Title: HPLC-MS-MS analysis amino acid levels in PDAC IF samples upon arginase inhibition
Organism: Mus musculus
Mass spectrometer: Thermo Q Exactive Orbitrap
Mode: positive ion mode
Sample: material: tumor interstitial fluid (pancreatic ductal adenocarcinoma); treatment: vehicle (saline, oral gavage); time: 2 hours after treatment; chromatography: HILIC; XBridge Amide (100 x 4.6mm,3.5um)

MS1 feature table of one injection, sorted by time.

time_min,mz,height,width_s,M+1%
5.83,394.289,3.8e4,53,-
5.83,405.209,3.3e4,63,-
5.83,60.081,3.0e4,13,-
5.85,416.336,2.6e5,7,-
5.85,326.217,1.4e5,10,-
5.85,300.289,1.3e5,9,-
5.85,468.343,1.3e5,7,-
5.85,240.232,1.2e5,9,-
5.85,475.360,1.2e5,10,-
5.85,438.320,1.0e5,7,-
5.85,127.086,8.5e4,23,-
5.85,372.274,7.0e4,10,-
5.85,161.993,6.6e4,19,-
5.85,269.222,5.7e4,6,-
5.85,300.946,5.5e4,36,-
5.85,337.237,4.9e4,16,-
5.85,225.189,4.9e4,159,-
5.85,263.031,3.8e4,10,-
5.85,465.261,2.9e4,26,-
5.87,468.308,7.9e5,9,21
5.87,83.063,8.8e4,49,-
5.87,319.115,8.4e4,13,-
5.87,412.290,5.8e4,7,-
5.87,456.316,5.6e4,11,-
5.87,490.291,5.4e4,7,-
5.87,368.264,4.6e4,9,-
5.87,417.154,4.5e4,10,-
5.87,290.232,3.5e4,26,-
5.90,473.264,6.7e5,9,-
5.90,453.167,3.3e5,9,-
5.90,415.211,3.1e5,7,23
5.90,328.248,2.8e5,9,20
5.90,340.247,2.6e5,10,-
5.90,432.237,2.4e5,9,18
5.90,492.248,1.9e5,6,-
5.90,414.321,1.6e5,7,-
5.90,434.180,1.5e5,9,28
5.90,476.275,1.1e5,9,-
5.90,477.245,1.0e5,9,-
5.90,214.141,7.3e4,9,-
5.90,455.109,5.8e4,9,-
5.90,433.219,5.0e4,10,-
5.90,266.930,4.9e4,7,-
5.90,337.125,4.3e4,16,-
5.90,399.250,3.6e4,14,-
5.90,395.167,3.6e4,17,-
5.90,389.192,3.3e4,10,-
5.92,316.248,7.3e5,7,18
5.92,266.196,2.3e5,10,-
5.92,382.258,1.7e5,7,-
5.92,412.305,1.7e5,6,-
5.92,440.313,1.3e5,6,-
5.92,231.170,1.3e5,9,-
5.92,183.113,1.1e5,13,-
5.92,182.190,1.0e5,7,-
5.92,276.199,9.7e4,6,-
5.92,459.351,9.3e4,6,-
5.92,127.050,9.2e4,9,-
5.92,83.058,9.1e4,44,-
5.92,452.276,8.9e4,6,-
5.92,354.985,8.8e4,9,-
5.92,409.198,8.3e4,14,-
5.92,429.295,8.1e4,10,-
5.92,288.228,7.6e4,7,-
5.92,288.178,6.6e4,10,-
5.92,370.269,6.3e4,6,-
5.92,274.237,6.3e4,16,-
5.92,339.011,6.0e4,6,-
5.92,239.079,5.9e4,10,-
5.92,319.008,4.5e4,9,-
5.92,250.956,4.2e4,10,-
5.92,166.097,3.4e4,49,-
5.92,212.164,3.4e4,6,-
5.92,244.227,3.4e4,9,-
5.92,341.065,3.4e4,7,-
5.92,230.115,3.1e4,7,-
5.92,281.089,3.0e4,9,-
5.95,289.223,7.0e5,9,10
5.95,303.120,5.8e5,7,12
5.95,259.176,4.5e5,9,10
5.95,282.191,3.4e5,9,-
5.95,386.289,2.4e5,7,-
5.95,338.232,2.1e5,7,-
5.95,388.305,1.4e5,7,-
5.95,269.126,7.2e4,6,-
5.95,253.152,6.3e4,9,-
5.95,281.053,6.2e4,7,-
5.95,154.086,5.9e4,13,-
5.95,181.019,5.7e4,7,-
5.95,152.070,5.0e4,15,-
5.95,181.036,4.7e4,15,-
5.97,246.206,6.1e5,10,14
5.97,274.183,3.7e5,6,-
5.97,384.274,2.0e5,7,-
5.97,168.113,1.6e5,9,-
5.97,217.019,7.8e4,12,-
5.97,286.248,6.4e4,20,-
5.97,301.187,4.8e4,9,-
5.97,443.322,4.8e4,7,-
5.97,260.222,4.6e4,10,-
